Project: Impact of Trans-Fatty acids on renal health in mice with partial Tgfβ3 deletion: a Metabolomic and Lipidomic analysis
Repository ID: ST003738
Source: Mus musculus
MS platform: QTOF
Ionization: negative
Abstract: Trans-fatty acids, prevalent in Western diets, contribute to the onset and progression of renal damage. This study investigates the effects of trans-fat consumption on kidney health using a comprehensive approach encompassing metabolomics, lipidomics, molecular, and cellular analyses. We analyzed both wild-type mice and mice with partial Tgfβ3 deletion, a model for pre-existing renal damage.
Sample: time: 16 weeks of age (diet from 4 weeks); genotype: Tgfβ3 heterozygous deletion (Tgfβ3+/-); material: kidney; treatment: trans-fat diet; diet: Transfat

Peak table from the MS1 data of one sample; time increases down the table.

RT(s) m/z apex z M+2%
1820 550.801 9.5e2 - -
1821 148.950 1.3e3 - -
1821 556.814 9.5e2 - -
1822 204.955 1.5e3 - -
1822 539.897 9.6e2 - -
1824 924.939 1.0e3 - -
1824 826.955 9.7e2 - -
1825 201.893 1.0e3 - -
1825 365.920 1.0e3 - -
1825 990.944 9.5e2 - -
1826 365.889 1.2e3 - -
1826 262.912 1.1e3 - -
1827 500.975 9.9e2 - -
1828 180.903 3.0e3 - -
1829 233.945 1.1e3 - -
1829 854.967 1.0e3 - -
1829 392.885 9.7e2 - -
1830 188.947 1.8e3 - -
1830 178.954 1.4e3 - -
1830 145.895 1.4e3 - -
1831 255.940 9.9e2 - -
1832 134.988 1.0e3 - -
1833 236.949 1.3e3 - -
1833 367.902 9.9e2 - -
1834 592.834 1.2e3 - -
1834 351.907 9.6e2 - -
1834 376.950 9.4e2 - -
1835 180.913 1.9e3 - -
1835 365.892 1.1e3 - -
1836 374.955 2.0e3 - -
1836 219.966 1.9e3 - -
1837 151.895 1.1e3 - -
1838 439.890 1.1e3 - -
1838 84.939 9.6e2 - -
1838 666.837 9.6e2 - -
1839 130.888 2.3e3 - -
1839 157.931 1.4e3 - -
1839 384.864 1.1e3 - -
1841 117.936 1.1e3 - -
1841 666.062 9.9e2 - -
1842 329.029 1.8e3 - -
1842 459.002 1.8e3 - -
1842 262.911 1.1e3 - -
1842 806.065 1.1e3 - -
1842 204.890 9.8e2 - -
1843 339.877 1.1e3 - -
1844 188.946 1.6e3 - -
1844 201.893 1.1e3 - -
1845 255.010 1.7e3 - -
1845 336.870 1.7e3 - -
1845 340.984 1.1e3 - -
1846 355.029 2.6e3 - -
1846 449.970 1.1e3 - -
1847 257.921 1.2e3 - -
1848 375.951 3.0e3 - -
1848 376.946 1.2e3 - -
1849 88.933 1.3e3 - -
1849 511.822 1.0e3 - -
1850 1065.992 1.3e3 - -
1850 178.977 1.1e3 - -
1850 291.884 1.1e3 - -
1850 162.933 1.0e3 - -
1851 191.931 1.4e3 - -
1851 295.990 1.3e3 - -
1851 674.957 1.0e3 - -
1851 303.883 9.7e2 - -
1852 660.820 1.0e3 - -
1852 200.940 9.9e2 - -
1853 310.963 1.5e3 - -
1853 336.877 1.4e3 - -
1853 232.891 9.5e2 - -
1854 134.988 1.1e3 - -
1854 306.860 9.7e2 - -
1855 143.937 1.6e3 - -
1855 342.851 1.0e3 - -
1857 299.935 2.6e3 - -
1857 439.889 1.1e3 - -
1857 225.897 1.1e3 - -
1857 254.986 1.1e3 - -
1858 180.900 3.0e3 - -
1858 421.841 1.3e3 - -
1858 297.901 1.1e3 - -
1858 266.151 9.8e2 - -
1858 972.936 9.4e2 - -
1859 196.921 1.2e3 - -
1859 376.950 1.0e3 - -
1860 160.976 1.8e3 - -
1860 185.924 1.0e3 - -
1860 262.911 1.0e3 - -
1861 329.958 9.5e2 - -
1862 204.955 1.4e3 - -
1862 256.934 1.3e3 - -
1862 294.886 1.2e3 - -
1862 303.914 1.1e3 - -
1863 342.850 1.0e3 - -
1863 225.024 9.9e2 - -
1863 306.859 9.5e2 - -
1864 336.868 1.5e3 - -
1864 257.918 1.1e3 - -
1864 291.884 1.1e3 - -
1864 1019.956 1.0e3 - -
1865 226.966 3.0e3 - -
1865 606.038 1.8e3 - -
1865 596.007 1.4e3 - -
1865 390.876 9.4e2 - -
1867 254.936 2.7e3 - -
1867 128.933 1.1e3 - -
1867 458.863 1.1e3 - -
1868 458.001 3.8e3 - -
1868 670.028 1.0e3 - -
1869 938.933 1.8e3 - -
1869 181.926 1.2e3 - -
1869 418.847 1.1e3 - -
1870 134.988 1.2e3 - -
1870 459.999 1.0e3 - -
1871 796.960 1.0e3 - -
1871 550.800 9.5e2 - -
1872 365.888 1.3e3 - -
1872 363.927 9.6e2 - -
1872 239.948 9.6e2 - -
1872 117.936 9.5e2 - -
1873 310.860 1.0e3 - -
1874 217.953 1.1e3 - -
1875 184.920 1.1e3 - -
1876 308.906 1.2e3 - -
1877 248.886 1.2e3 - -
1877 573.790 9.7e2 - -
1878 225.915 1.1e3 - -
1878 538.962 1.1e3 - -
1879 180.913 2.0e3 - -
1879 215.866 1.3e3 - -
1879 308.860 1.2e3 - -
1879 291.882 1.1e3 - -
1879 276.899 1.0e3 - -
1880 178.993 1.1e3 - -
1880 365.892 1.1e3 - -
1880 294.888 1.0e3 - -
1881 297.901 1.2e3 - -
1882 468.833 1.2e3 - -
1882 200.940 1.1e3 - -
1883 353.858 1.2e3 - -
1883 1038.928 1.0e3 - -
1883 306.859 1.0e3 - -
1883 854.967 9.6e2 - -
1884 148.954 1.3e3 - -
1885 151.892 1.5e3 - -
1885 489.828 1.1e3 - -
1885 269.131 1.0e3 - -
1885 530.865 9.9e2 - -
1886 398.884 1.1e3 - -
1886 117.936 1.0e3 - -
1887 940.947 1.2e3 - -
1888 276.895 9.9e2 - -
1889 100.953 3.1e3 - -
1889 191.949 2.8e3 - -
1889 339.877 1.3e3 - -
1889 350.860 1.1e3 - -
1889 173.909 1.0e3 - -
1890 336.868 1.8e3 - -
1890 178.953 1.5e3 - -
1890 306.915 1.3e3 - -
1890 618.784 1.0e3 - -
1891 116.986 1.5e3 - -
1891 233.946 9.5e2 - -
1891 460.000 9.4e2 - -
1892 672.955 1.1e3 - -
1893 110.979 4.0e3 - -
1893 248.885 1.1e3 - -
1893 291.883 1.1e3 - -
1893 740.959 9.8e2 - -
1894 207.920 1.7e3 - -
1894 236.929 1.4e3 - -
1894 233.931 1.3e3 - -
1894 538.961 1.0e3 - -
1895 308.860 1.4e3 - -
1895 268.897 1.2e3 - -
1895 95.953 1.2e3 - -
1895 164.836 1.1e3 - -
1896 296.990 1.2e3 - -
1897 291.887 1.1e3 - -
1897 500.976 1.0e3 - -
1897 846.957 9.7e2 - -
1898 147.011 1.5e3 - -
1899 180.901 3.5e3 - -
1899 524.977 1.1e3 - -
1899 351.907 9.9e2 - -
1899 376.950 9.5e2 - -
1900 166.994 2.8e3 - -
1900 91.022 1.3e3 - -
1900 303.883 1.1e3 - -
1901 888.936 2.3e3 - -
1901 134.988 1.0e3 - -
1902 160.976 2.0e3 - -
1902 392.882 9.5e2 - -
1903 123.005 1.4e3 - -
1903 336.877 1.4e3 - -
1903 290.933 1.1e3 - -
1904 340.203 1.1e3 - -
1904 262.911 1.1e3 - -
1905 152.898 2.1e3 - -
